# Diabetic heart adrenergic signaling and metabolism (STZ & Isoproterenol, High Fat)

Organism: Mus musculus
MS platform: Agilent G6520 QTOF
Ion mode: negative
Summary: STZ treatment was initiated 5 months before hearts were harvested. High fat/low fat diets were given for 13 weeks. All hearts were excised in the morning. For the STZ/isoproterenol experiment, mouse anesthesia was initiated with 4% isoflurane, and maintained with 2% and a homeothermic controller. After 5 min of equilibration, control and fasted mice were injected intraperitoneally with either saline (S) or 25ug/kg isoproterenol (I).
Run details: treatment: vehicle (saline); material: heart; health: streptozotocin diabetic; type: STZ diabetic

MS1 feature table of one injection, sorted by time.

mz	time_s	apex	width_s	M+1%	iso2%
359.207	271	1.2e3	10	-	-
407.140	272	1.5e3	55	-	-
442.116	272	9.9e2	8	-	-
172.950	272	9.8e2	6	-	-
680.591	272	9.4e2	38	-	-
245.967	272	8.4e2	56	-	-
157.113	273	1.2e3	21	-	-
269.113	274	3.6e3	20	-	-
265.165	274	2.9e3	16	-	-
244.188	274	9.1e2	15	-	-
335.205	274	8.5e2	10	-	-
913.596	274	8.4e2	43	-	-
911.591	275	4.3e3	42	-	-
300.244	275	1.3e3	18	-	-
319.065	275	8.9e2	16	-	-
193.149	275	8.5e2	11	-	-
222.141	275	8.4e2	12	-	-
221.143	276	4.2e3	17	-	-
409.288	276	2.8e3	19	29	-
341.059	276	2.6e3	18	-	-
291.183	276	9.5e2	18	-	-
922.599	277	1.5e3	45	-	-
439.358	277	1.3e3	24	-	-
407.273	278	4.0e3	16	-	-
190.007	278	3.6e3	76	-	-
285.087	278	2.8e3	70	-	-
443.112	278	1.3e3	59	-	-
571.442	278	8.9e2	14	-	-
344.120	278	8.6e2	12	-	-
793.483	279	4.0e3	27	-	-
145.993	279	2.1e3	68	-	-
168.013	279	1.4e3	30	-	-
361.222	279	1.1e3	11	-	-
534.471	279	1.0e3	15	-	-
360.992	279	8.3e2	12	-	-
89.031	280	2.8e3	7	-	-
484.257	280	1.4e3	22	-	-
391.266	280	8.3e2	27	-	-
921.597	281	2.6e3	32	-	-
912.594	281	2.5e3	41	-	-
203.983	281	1.2e3	75	-	-
408.277	281	9.8e2	13	-	-
189.010	281	8.5e2	8	-	-
335.201	281	8.3e2	9	-	-
365.222	282	1.3e3	11	-	-
357.027	282	8.5e2	7	-	-
340.314	283	2.0e3	23	-	-
309.179	283	1.7e3	5	-	-
534.467	283	1.0e3	58	-	-
442.129	283	9.3e2	6	-	-
814.508	284	9.7e2	21	-	-
317.194	284	8.8e2	8	-	-
341.063	285	2.8e3	45	-	-
794.481	285	2.0e3	25	-	-
278.207	285	1.8e3	41	-	-
383.275	285	1.7e3	14	-	-
241.080	285	1.4e3	67	-	-
1033.949	285	9.7e2	14	-	-
147.987	285	8.4e2	72	-	-
172.948	286	9.6e2	38	-	-
112.978	287	1.4e3	15	-	-
777.507	287	1.4e3	13	-	-
343.105	287	1.0e3	13	-	-
147.036	288	3.3e3	25	-	-
269.120	288	2.0e3	21	-	-
288.068	288	1.6e3	26	-	-
271.092	288	1.2e3	17	-	-
452.118	288	9.2e2	25	-	-
365.216	289	1.4e3	39	-	-
901.463	289	9.3e2	37	-	-
195.128	290	2.8e3	16	20	-
570.443	290	1.5e3	59	-	-
937.970	291	8.7e2	47	-	-
357.223	292	1.5e3	22	-	-
313.225	292	8.6e2	23	-	-
161.976	292	8.3e2	10	-	-
165.065	293	4.1e3	26	-	-
900.460	293	2.1e3	52	-	-
940.558	293	1.3e3	25	-	-
285.235	293	1.2e3	13	-	-
274.096	294	8.3e2	21	-	-
201.138	295	2.2e3	14	-	-
318.047	295	8.8e2	14	-	-
452.116	296	9.6e2	23	-	-
991.921	296	8.9e2	94	-	-
236.093	297	2.1e3	15	-	-
170.001	297	1.4e3	28	-	-
168.008	297	1.3e3	37	-	-
941.562	297	8.7e2	28	-	-
229.069	297	8.3e2	9	-	-
185.143	298	2.5e3	19	-	-
309.163	298	2.5e3	14	-	-
220.134	298	1.6e3	16	-	-
283.016	298	1.3e3	30	-	-
312.210	298	8.4e2	28	-	-
269.205	299	4.0e3	17	-	-
267.150	299	3.3e3	17	21	-
436.146	299	2.4e3	53	-	-
343.053	299	9.3e2	20	-	-
180.047	299	9.1e2	10	-	-
